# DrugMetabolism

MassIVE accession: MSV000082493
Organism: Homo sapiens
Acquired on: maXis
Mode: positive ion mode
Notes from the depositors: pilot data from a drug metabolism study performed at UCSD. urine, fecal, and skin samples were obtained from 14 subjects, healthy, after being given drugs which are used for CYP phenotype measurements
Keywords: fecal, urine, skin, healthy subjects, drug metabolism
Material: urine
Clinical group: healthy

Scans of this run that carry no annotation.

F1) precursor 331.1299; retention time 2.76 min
331.130   1000
149.058   212
283.125   57
316.106   40
150.095   27
257.099   22
287.138   17
329.114   16
298.145   16
255.135   14
268.100   12
284.124   12
258.132   12
185.083   11
250.103   11
222.041   11
107.084   11
152.086   11
272.157   11
165.125   10
198.915   10
215.162   10
291.030   10
295.071   10
315.095   10
151.078   9
201.121   9
209.045   9

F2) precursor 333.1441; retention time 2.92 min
331.131   1000
333.148   723
149.059   651
331.217   323
182.060   297
283.128   183
150.088   157
150.063   154
285.223   154
284.126   149
282.117   146
295.207   140
212.161   137
313.215   137
291.112   120
240.107   114
182.097   100
107.087   97
172.979   97
147.115   94
174.967   94
264.067   91
290.043   91
131.077   83
255.121   83
257.065   83
315.191   80
250.999   77

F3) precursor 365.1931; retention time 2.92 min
365.191   1000
317.192   442
219.084   434
254.157   423
318.195   279
331.229   193
313.217   166
277.189   138
295.207   122
171.079   116
123.073   110
220.090   108
268.214   94
349.183   94
317.090   86
211.143   80
321.662   80
347.143   77
270.082   75
85.079   72
188.113   72
277.142   72
129.067   69
145.095   69
171.114   69
334.165   69
331.206   66
98.982   64

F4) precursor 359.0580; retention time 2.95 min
359.059   1000
297.060   49
273.062   48
259.053   43
299.061   41
298.068   32
317.065   30
163.073   28
342.140   27
212.167   25
144.146   23
253.054   23
221.057   20
315.081   20
261.077   19
128.069   18
296.807   18
273.189   17
199.017   16
331.998   16
120.078   16
213.064   16
223.076   16
236.084   16
300.142   16
319.100   16
135.115   14
222.071   14

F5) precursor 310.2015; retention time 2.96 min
310.202   1000
85.025   159
159.064   34
93.067   32
86.027   18
251.131   18
252.129   13
249.121   11
308.188   9
121.096   8
293.216   7
167.106   7
87.027   6
250.116   6
267.210   6
219.119   6
163.110   6
135.078   5
254.200   5

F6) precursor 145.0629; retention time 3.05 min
145.064   1000
115.047   105
91.051   81
122.019   79
84.954   37
121.988   37

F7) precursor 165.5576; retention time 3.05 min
100.055   1000
137.064   1000
102.964   958
155.048   750
147.065   708
104.055   688
125.053   604
99.055   583
138.069   562
84.956   542
163.018   521
154.049   479
143.993   458
162.004   458
164.024   438
127.039   417
125.980   396
162.036   375
121.095   354

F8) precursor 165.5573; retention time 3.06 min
125.984   1000
143.994   383
155.046   358
154.993   346
139.013   333
102.963   321
125.068   284
126.062   284
157.048   284
84.951   272
140.034   259
143.067   222
148.068   210
137.012   198

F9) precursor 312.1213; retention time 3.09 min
312.119   1000
310.202   998
251.130   326
85.024   215
230.063   114
252.131   105
149.055   100
121.096   94
123.113   74
86.035   64
107.084   56
271.088   55
93.062   43
253.140   41
272.221   41
79.051   40
167.110   40
83.043   39
254.116   37
149.097   36
183.104   36
277.152   36
177.123   35
94.065   33
272.073   33
281.124   33
194.092   31
232.973   31

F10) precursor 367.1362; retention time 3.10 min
365.136   1000
199.021   325
367.133   323
243.103   90
342.873   71
322.110   67
105.026   64
181.073   64
349.135   64
282.867   62
263.064   59
86.095   57
193.126   57
198.988   57
207.099   55
349.110   55
365.214   55
149.125   52
159.114   52
352.192   52
250.058   50
191.068   48
181.006   45
201.128   45
291.046   45
277.091   43
339.204   40
295.210   38

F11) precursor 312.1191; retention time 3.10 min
310.202   1000
85.025   323
312.120   312
251.127   139
149.058   126
121.097   43
86.026   34

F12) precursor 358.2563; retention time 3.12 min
358.261   1000
294.138   113
93.063   95
164.951   87
260.114   87
161.132   84
341.324   84
207.048   78
261.092   78
157.987   75
179.114   75
356.250   69
177.035   66
299.140   66
319.003   66
163.042   64
193.041   64
281.177   64
305.140   61
356.290   61
260.142   58
339.236   58
261.868   55
133.012   52
155.053   49
249.195   49
299.111   49
163.072   46

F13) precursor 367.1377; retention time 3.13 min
199.020   1000
367.135   829
365.138   532
191.104   188
200.020   113
308.147   75
224.125   73
255.093   73
257.080   69
365.218   69
193.111   64
306.079   64
287.208   55
229.158   51
238.891   51
287.132   51
164.917   49
245.064   49
291.134   49
123.111   42
180.997   42
314.933   42
345.113   42
365.190   42
313.123   40
209.112   38
247.126   38
136.045   35

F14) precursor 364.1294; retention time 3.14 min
151.112   1000
199.014   965
123.113   674
280.068   640
159.028   477
285.106   465
111.043   430
160.019   430
345.148   395
131.029   372
136.072   349
189.090   302
306.086   291
349.993   291
195.071   279
203.066   279
223.018   279
310.138   279
198.904   267
264.120   267
287.203   267
362.250   267
169.119   256
285.188   256
293.017   256
306.994   256
320.093   244
251.013   233

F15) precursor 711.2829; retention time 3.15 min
367.136   1000
369.146   204
368.137   177
199.025   150
325.110   119
517.156   112
551.279   105
517.624   102
364.134   99
396.947   99
408.166   99
365.131   92
368.073   92
490.096   92
535.169   92
268.078   88
470.666   88
594.970   88
623.007   85
142.937   82
375.058   78
622.072   78
651.220   78
386.932   75
414.062   75
607.067   75
440.989   71
615.099   68

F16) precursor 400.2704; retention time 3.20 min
400.271   1000
336.996   199
356.990   196
271.048   120
398.264   120
115.957   113
340.004   107
383.905   103
338.100   100
209.169   96
305.170   93
94.028   89
380.212   89
291.084   86
338.051   86
149.059   82
320.915   79
338.128   79
377.028   79
208.179   76
143.010   72
147.116   72
161.095   69
162.963   69
263.075   69
361.067   69
355.202   65
171.132   58

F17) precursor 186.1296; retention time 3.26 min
163.114   1000
181.124   781
145.100   318
186.130   277
163.008   215
127.093   125
86.050   106
133.075   106
79.018   96
161.096   93
131.969   84
182.125   77
89.037   51
143.960   51

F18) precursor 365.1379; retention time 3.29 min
365.138   1000
255.141   88
293.230   81
322.977   79
260.967   77
260.930   47
197.144   43
290.032   43
179.051   41

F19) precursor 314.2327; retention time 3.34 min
314.234   1000
255.160   210
149.058   129
85.024   113
153.126   41
256.158   37
157.048   32
94.028   32
266.098   17
281.110   12
105.017   11
195.000   11
214.973   11
312.223   11
135.118   10
119.043   10
95.034   9
282.062   9
154.088   9
255.108   9
256.116   9
97.091   9
171.138   9
201.103   9
255.019   8
265.023   8
105.037   8
312.255   7

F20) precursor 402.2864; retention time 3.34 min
402.284   1000
155.142   125
325.202   103
199.165   47
137.130   44
400.153   42
342.981   40
133.968   36
130.975   35
273.269   35
260.934   34
273.220   34
325.994   34
344.362   34
149.127   33
242.164   33
314.953   31
163.079   30
254.200   30
326.985   30
164.145   29
295.877   29
176.892   27
226.128   27
280.095   27
296.944   27
332.852   27
225.035   25

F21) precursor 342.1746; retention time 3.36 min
342.173   1000
283.097   697
199.080   222
219.177   157
163.076   141
200.091   132
181.065   109
144.099   102
284.107   93
85.024   88
326.061   86
201.072   83
256.968   72
227.091   56
244.854   56
164.913   51
176.954   51
183.063   51
225.889   51
259.018   51
182.072   46
127.015   44
130.045   44
190.963   44
287.161   44
327.192   44
277.126   39
125.025   37

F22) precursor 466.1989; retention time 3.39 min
466.197   1000
291.120   526
412.296   162
406.182   146
199.145   140
285.131   129
464.187   123
247.948   115
349.130   95
315.215   87
141.016   84
232.139   84
171.111   78
310.981   76
343.157   73
339.818   67
306.963   64
346.896   64
225.146   62
292.181   62
389.406   62
422.065   62
430.294   62
181.082   59
347.222   59
203.148   56
235.173   56
291.086   56

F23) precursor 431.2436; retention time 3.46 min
431.247   1000
255.207   979
145.100   240
161.131   155
135.115   146
256.210   140
371.244   106
390.011   106
116.058   100
291.913   100
265.160   97
290.862   94
257.217   88
254.174   85
402.173   79
389.056   76
408.470   76
203.176   73
365.004   73
170.995   70
314.943   70
324.866   70
388.879   70
414.300   70
333.031   67
392.861   67
411.150   67
139.984   55

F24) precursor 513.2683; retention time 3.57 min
337.235   1000
513.270   631
447.909   125
338.243   114
285.256   105
456.900   88
460.284   80
101.062   68
414.293   68
225.098   65
443.015   62
487.541   62
284.884   60
376.902   60
424.805   60
511.132   57
374.791   54
414.031   54
507.998   54
419.953   51
422.887   51
120.907   48
145.102   48
292.986   48
374.078   48
181.008   45
315.084   45
354.988   45

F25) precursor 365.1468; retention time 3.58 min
189.967   1000
149.100   875
164.915   675
262.887   600
135.120   550
254.024   550
302.064   550
305.163   450
155.042   425

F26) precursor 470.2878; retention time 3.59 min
470.290   1000
377.861   63
294.205   56
149.058   54
319.810   50
365.942   46
338.918   42
410.866   40
179.098   38
409.004   38
200.934   36
261.179   36
372.951   36
125.066   35
428.096   35
351.196   33

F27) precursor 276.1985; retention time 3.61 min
259.174   1000
181.157   269
260.174   206
163.144   184
276.201   109
199.166   92
101.059   86
97.097   79
85.063   51
164.153   45
81.062   41
213.001   41
216.856   36
115.071   34
265.920   34
111.076   33
129.089   33

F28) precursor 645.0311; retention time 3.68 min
342.376   1000
544.857   969
221.049   906
498.830   906
570.987   906
422.174   875
517.969   844
160.986   812
262.871   781
515.073   750
500.805   719
630.999   719
585.974   687
591.940   656
310.926   594
444.811   594
149.022   562
326.208   562
363.073   562
461.029   562
623.360   562
441.184   531
363.357   500
449.123   500
482.976   500
536.772   500
610.001   500

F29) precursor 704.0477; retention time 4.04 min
644.012   1000
645.018   217
645.051   186
639.021   108
644.977   100
472.563   92
582.978   86
582.358   83
453.990   69
579.034   67
118.991   58
442.770   58
607.503   53
611.047   50
649.035   50
315.087   47
588.705   47
484.889   44
589.186   44
605.912   44
666.176   44

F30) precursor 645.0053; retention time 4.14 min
601.065   1000
573.441   641
308.893   490
496.856   490
528.471   490
457.855   434
345.908   415
463.455   415
464.812   396
523.086   396
546.007   396
335.045   377
550.842   377
333.184   358
525.912   358
558.418   358
182.984   321
525.997   321
533.018   321
528.654   302
630.190   302

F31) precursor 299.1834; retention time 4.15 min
299.182   1000
253.178   92
195.038   69
163.143   57
99.039   52
144.972   52
239.203   52
271.953   52
269.251   48
296.825   46
284.911   42
154.938   38
177.007   36
274.879   36
280.140   36
297.139   36
189.910   34

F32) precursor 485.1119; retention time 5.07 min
485.115   1000
188.994   26
224.073   24
360.798   23
133.074   21
227.060   20
228.159   20
356.165   19
302.054   18
299.056   17
299.109   17
483.279   17
300.077   16
315.153   16
357.059   16
383.934   16
225.058   15
385.836   15
387.127   15
366.258   14
298.045   14
468.451   14

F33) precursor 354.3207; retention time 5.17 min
331.301   1000
354.319   393
313.291   271
332.303   188
338.342   127
113.073   114
349.306   111
333.297   105
164.921   80
113.129   72
303.310   72
129.073   69
296.284   69
139.110   66
352.249   66
145.103   61
219.182   61
226.145   55
303.270   55
315.022   55
77.003   53
295.283   50
318.180   50
114.073   44

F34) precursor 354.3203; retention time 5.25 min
331.302   1000
354.324   393
313.291   346
332.302   153
332.333   142
147.083   129
256.217   102
143.089   98
86.100   95
200.003   95
293.278   95
100.051   92
100.067   88
101.039   88
103.069   88
245.227   88
75.019   81
149.094   81
77.007   78
236.968   78
289.250   78
348.185   78
231.178   75
125.131   71
244.067   71
118.075   68
280.855   64
314.292   64

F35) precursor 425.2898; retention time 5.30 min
425.286   1000
365.141   164
423.173   96
281.118   89
373.227   78
168.052   72
376.047   72
335.022   68
367.174   65
379.258   65
389.006   61
423.245   61
423.211   58
367.095   55
378.846   55

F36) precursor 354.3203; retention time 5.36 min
331.302   1000
313.302   364
354.325   257
147.085   185
332.315   153
314.301   140
113.077   127
131.087   110
352.230   110
180.958   107
136.078   104
349.293   104
95.011   101
99.062   101
81.064   97
278.911   94
76.999   91
301.260   88
333.300   84
103.063   81
352.096   78
330.291   75
352.369   75
231.211   71
352.257   68
244.212   65
107.047   62
177.001   62

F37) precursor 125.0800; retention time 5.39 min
124.085   1000
125.082   256
125.060   49

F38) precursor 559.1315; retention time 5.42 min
559.131   1000
357.069   59
371.098   56
373.103   54
374.105   31
223.061   31
225.044   31
225.064   29
376.105   28
373.071   26
227.041   24
356.073   22
299.087   21
301.063   20
372.098   20
226.065   16
224.066   15
358.066   14
286.013   13
527.247   13
281.046   13
287.008   13
343.017   13
303.059   11
464.676   11
516.753   11
557.416   11
360.050   10

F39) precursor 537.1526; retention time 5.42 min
371.102   1000
223.061   873
355.073   788
299.060   506
357.074   484
285.008   324
372.112   239
281.052   199
225.044   192
297.081   155
267.015   145
373.104   122
224.064   110
356.078   110
303.023   107
226.037   87
240.055   72
282.059   70
198.870   67
478.150   65
371.151   62
374.095   62
339.131   55
516.439   55
283.046   52
286.008   52
301.051   52
489.004   52

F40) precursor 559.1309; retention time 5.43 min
559.131   1000
373.100   102
223.068   45
374.094   32
225.043   29
299.079   23
516.128   21
356.073   20
339.129   18
283.263   17
301.064   16
307.067   15
375.093   15
288.012   15
207.028   14
321.142   14
129.051   14
372.099   14
224.063   13
268.955   13
287.021   13
385.053   13
447.960   12
496.988   12
542.141   12
261.132   11
374.069   11
523.185   11

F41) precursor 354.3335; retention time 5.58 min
331.302   1000
313.291   648
332.305   219
147.081   133
295.280   133
95.011   121
314.286   104
218.879   89
349.309   86
99.056   83
331.668   80
114.080   74
113.075   71
251.272   71
82.941   68
121.066   68
81.064   65
198.866   65
257.237   65
131.085   59
249.044   59
290.267   59
333.904   59
350.330   59
175.119   56
267.251   56
333.301   50
334.723   50

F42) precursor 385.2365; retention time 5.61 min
385.236   1000
338.343   214
247.192   103
325.204   91
143.100   88
109.098   73
383.187   67
357.234   65
182.155   62
258.936   62
287.128   62
282.820   59
310.341   59
350.886   59
215.071   56
252.898   56
214.054   53
344.784   53
365.219   53
256.922   50
353.842   50

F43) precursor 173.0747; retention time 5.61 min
173.076   1000
133.925   144
154.936   58
135.931   52
169.938   52
140.972   46

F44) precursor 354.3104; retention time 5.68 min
331.301   1000
313.296   807
332.305   341
113.075   234
131.087   197
333.306   179
147.084   176
349.314   166
311.276   155
314.289   135
258.862   128
93.037   117
210.165   114
350.340   114
273.096   110
352.203   103
330.884   97
83.018   86
149.095   86
165.090   86
97.099   83
121.070   83
249.960   83
99.060   79
163.124   79
264.256   76
253.232   72
95.013   69

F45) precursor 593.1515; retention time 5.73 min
355.070   1000
356.069   440
357.065   302
239.096   207
299.060   190
149.041   134
310.306   134
311.312   134
266.996   129
300.063   123
491.056   123
489.057   98
401.001   92
415.054   90
267.124   84
379.235   78
240.097   73
442.688   73
416.040   70
492.017   70
360.035   67
222.088   64
313.111   64
379.925   64
437.111   64
283.029   62
343.111   62
169.050   59

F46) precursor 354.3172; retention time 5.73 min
331.301   1000
313.297   842
354.321   716
332.310   360
147.084   171
159.113   116
113.076   113
333.298   110
279.218   99
119.953   92
243.217   92
153.107   89
206.995   86
221.122   86
267.223   86
350.308   86
75.026   82
129.072   82
76.997   79
261.023   79
312.141   79
130.073   75
181.126   75
286.010   75
305.882   75
131.137   72
296.284   72
316.104   72

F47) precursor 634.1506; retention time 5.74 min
634.151   1000
358.071   95
357.068   70
286.018   66
223.062   57
374.111   56
225.062   55
301.054   52
298.087   49
373.080   45
359.073   43
448.127   41
224.053   37
363.305   36
621.154   36
173.087   31
475.193   30
299.068   29
591.931   29
337.113   27
431.969   26
344.845   25
372.097   25
424.331   25
431.071   25
612.999   25
627.452   25
167.052   24

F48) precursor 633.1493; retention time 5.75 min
633.150   1000
357.063   120
374.103   82
300.088   50
355.071   43
372.097   42
375.100   37
224.062   37
373.100   37
631.589   28
373.065   26
287.010   26
301.077   26
302.059   25
358.080   24
285.009   22
299.076   22
365.144   22
208.026   21
225.058   21
338.091   21
431.089   21
350.327   20
288.989   20
613.625   20
446.131   19
227.029   18
317.097   18

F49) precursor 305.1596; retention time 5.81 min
305.158   1000
252.902   115
243.197   70
264.886   62
303.268   62
249.121   59
280.904   55
250.895   51
209.901   45
244.872   45
260.897   45
232.871   36
298.994   36
281.889   34

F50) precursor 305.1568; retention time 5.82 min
305.158   1000
234.894   163
246.888   92
252.906   90
280.899   90
172.961   83
263.891   83
167.994   63
235.896   63
206.080   58
284.296   58
209.894   56
245.058   56
282.903   46
262.833   44
303.143   41
99.041   39
184.893   39
197.058   39
243.972   39

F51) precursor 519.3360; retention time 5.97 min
459.302   1000
347.179   900
403.239   590
235.052   362
460.303   297
404.243   259
405.239   169
482.282   138
87.044   121
425.704   110
291.117   107
351.249   107
348.194   100
377.259   93
481.285   90
380.041   83
222.160   79
426.009   76
455.968   76
303.920   69
348.168   69
387.861   65
451.228   65
476.817   65
517.443   62
173.082   59
293.827   55
454.803   55
